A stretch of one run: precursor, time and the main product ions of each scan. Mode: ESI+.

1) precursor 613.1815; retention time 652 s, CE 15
large: 122.9265, 149.0414, 158.9601, 221.0832, 223.0858, 266.0274, 267.9980, 281.0503, 282.0493, 283.0487, 326.9704, 357.0681, 358.0655, 402.9805

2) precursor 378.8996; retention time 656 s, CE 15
large: 130.1083, 194.1259, 251.1250, 306.3463, 337.2366, 352.2484, 362.7368, 371.9812

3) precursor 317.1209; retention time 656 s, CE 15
large: 120.0784, 216.1291, 219.1926, 227.1160, 240.8188, 271.9797, 317.1234
medium: 291.2362

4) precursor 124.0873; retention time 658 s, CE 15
large: 124.0893
medium: 103.0164, 103.0563, 122.0841, 122.1160

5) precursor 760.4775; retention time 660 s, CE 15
large: 251.2179, 268.0732, 323.2063, 380.9322, 409.2780, 423.7640, 484.9824, 566.9067, 622.8026, 634.9343, 678.9830, 718.3210, 730.9749, 760.4697

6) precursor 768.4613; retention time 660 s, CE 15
large: 122.9248, 232.8964, 286.9035, 300.8209, 334.0880, 420.2316, 433.9650, 505.8599, 677.7392, 686.4492, 686.4678, 694.9409, 703.4119
medium: 244.0155

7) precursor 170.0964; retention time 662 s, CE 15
large: 158.0970, 170.0941
medium: 110.0276, 122.0835, 127.1218, 129.0874, 130.0660, 130.9448, 135.0906, 142.9066, 152.0319, 153.0694, 155.8914, 168.0804

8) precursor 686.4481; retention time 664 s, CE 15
large: 134.9959, 163.1105, 175.9482, 248.8636, 286.0521, 334.8949, 355.0679, 367.0735, 400.0876, 400.8064, 630.8870, 651.9058, 652.3701, 686.4562

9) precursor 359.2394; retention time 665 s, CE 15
large: 359.2402
medium: 149.0599, 184.9786, 220.1108, 286.0720, 300.2488
small: 168.8960, 182.1066, 240.2674, 322.8409

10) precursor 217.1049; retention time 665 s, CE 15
large: 117.0703, 120.0808, 122.0852, 128.0627, 129.0656, 130.8923, 135.0914, 136.0887, 147.0634, 161.1031, 176.0845, 177.1129, 178.1351, 188.0650

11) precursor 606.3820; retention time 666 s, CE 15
large: 606.3805
medium: 188.1579, 189.8612, 240.8654, 250.1202, 263.8640, 301.3708, 327.1576, 331.3172, 355.0718, 367.1828, 408.2386, 429.1584, 486.9289

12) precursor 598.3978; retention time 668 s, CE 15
large: 174.9350, 258.9038, 598.3970
medium: 122.9258, 217.8353, 243.1604, 249.9370, 308.8377, 375.0514, 399.0978, 444.3427, 496.1527, 496.7539, 537.9650

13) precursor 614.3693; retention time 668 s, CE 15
large: 108.9473, 122.9256, 148.0672, 207.0060, 216.8360, 272.9291, 357.0624, 387.2505, 458.7030, 497.2064, 553.0738, 564.8844, 570.5370, 584.8669

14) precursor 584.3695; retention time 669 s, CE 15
large: 106.9530, 144.9293, 158.9648, 218.8363, 240.0046, 267.1970, 273.1284, 380.8980, 426.1527, 446.8601, 555.5561, 567.3314, 584.3655, 584.3752

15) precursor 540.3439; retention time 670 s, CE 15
large: 109.9285, 114.8964, 166.8760, 188.1004, 244.1660, 340.1000, 383.4293, 411.1107, 430.7187, 458.2163, 477.3739, 508.7319, 540.3388, 540.3502

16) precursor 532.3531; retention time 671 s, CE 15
large: 532.3571
medium: 124.9233, 155.8804, 174.9351, 195.1010, 281.0527, 343.0715, 348.1788, 356.1559, 363.1936, 380.3291, 399.1016, 430.8074, 458.8622

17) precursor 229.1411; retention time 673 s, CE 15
large: 142.0885, 142.9657, 148.0855, 159.0872, 160.0875, 162.8757, 171.0767, 172.0902, 174.1318, 179.0990, 186.1027, 187.0563, 201.1119, 213.1161

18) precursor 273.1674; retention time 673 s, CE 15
large: 196.1122, 214.1191, 216.1133, 273.1637
medium: 147.1030, 155.0601, 157.0910, 158.0836, 174.1023, 180.0802, 181.0806, 240.2645, 257.1664, 263.9596

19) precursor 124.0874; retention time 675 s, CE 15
large: 124.0902
medium: 103.9925, 110.9718, 115.0304, 115.1213, 115.1565, 118.0478, 121.8427

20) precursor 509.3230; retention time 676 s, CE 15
large: 183.8101, 240.0318, 283.9446, 313.2241, 318.7042, 341.1822, 349.8746, 383.1190, 397.9219, 423.7425, 424.7253, 435.7025, 472.8884, 473.9154

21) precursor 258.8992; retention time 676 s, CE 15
large: 108.0816, 120.0784, 131.0719, 137.1085, 145.0834, 146.0992, 152.0620, 159.0952, 204.1356, 215.1184, 220.1802, 222.0766, 240.1122, 244.1694

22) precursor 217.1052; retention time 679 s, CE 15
large: 108.0666, 108.9947, 134.0949, 135.0937, 142.0653, 143.0774, 160.1020, 164.1467, 170.0687, 177.0778, 203.1650
medium: 134.0714

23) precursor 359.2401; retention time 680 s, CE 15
large: 359.2428
medium: 108.8823, 113.8483, 132.0800, 199.1218, 215.1044, 224.0330, 248.1080, 283.2393, 296.7917, 302.0703, 315.2054, 330.0110, 343.8167

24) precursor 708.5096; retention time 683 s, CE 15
large: 371.9634, 383.1428, 412.1561, 439.2037, 495.2619, 496.2701, 551.3231, 552.3301, 607.3875, 607.4038, 608.3943, 663.4488, 664.4504
medium: 534.4607

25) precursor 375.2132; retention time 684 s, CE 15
large: 103.9279, 106.9496, 134.0610, 188.1159, 209.1338, 211.2072, 222.9094, 235.0422, 239.0498, 249.9659, 256.2356, 299.1867, 343.3629, 351.9685

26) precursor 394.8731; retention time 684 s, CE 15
large: 117.9586, 217.1937, 300.1801, 304.6690, 342.1711, 356.1598, 356.2201, 357.1462

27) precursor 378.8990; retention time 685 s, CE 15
large: 143.0890, 157.0634, 183.0663, 186.9152, 194.0059, 202.1337, 211.0588, 212.2316, 268.7152, 268.8822, 270.1847, 294.2124, 304.9208, 329.8824

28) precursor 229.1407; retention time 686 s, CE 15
large: 104.0850, 107.0745, 109.9522, 118.0660, 128.0621, 133.0989, 134.0643, 137.9794, 163.8458, 164.1102, 188.1128, 189.9689, 193.1288, 212.0645

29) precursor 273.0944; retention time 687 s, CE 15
large: 132.0167, 172.1105, 192.1117, 192.1506, 199.1366, 201.0434, 217.1390, 230.1127, 232.1066, 235.1258, 236.0237, 251.0022, 257.2051, 273.0951

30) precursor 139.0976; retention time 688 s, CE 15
large: 125.0762

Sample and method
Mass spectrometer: Waters SYNAPT G2-S
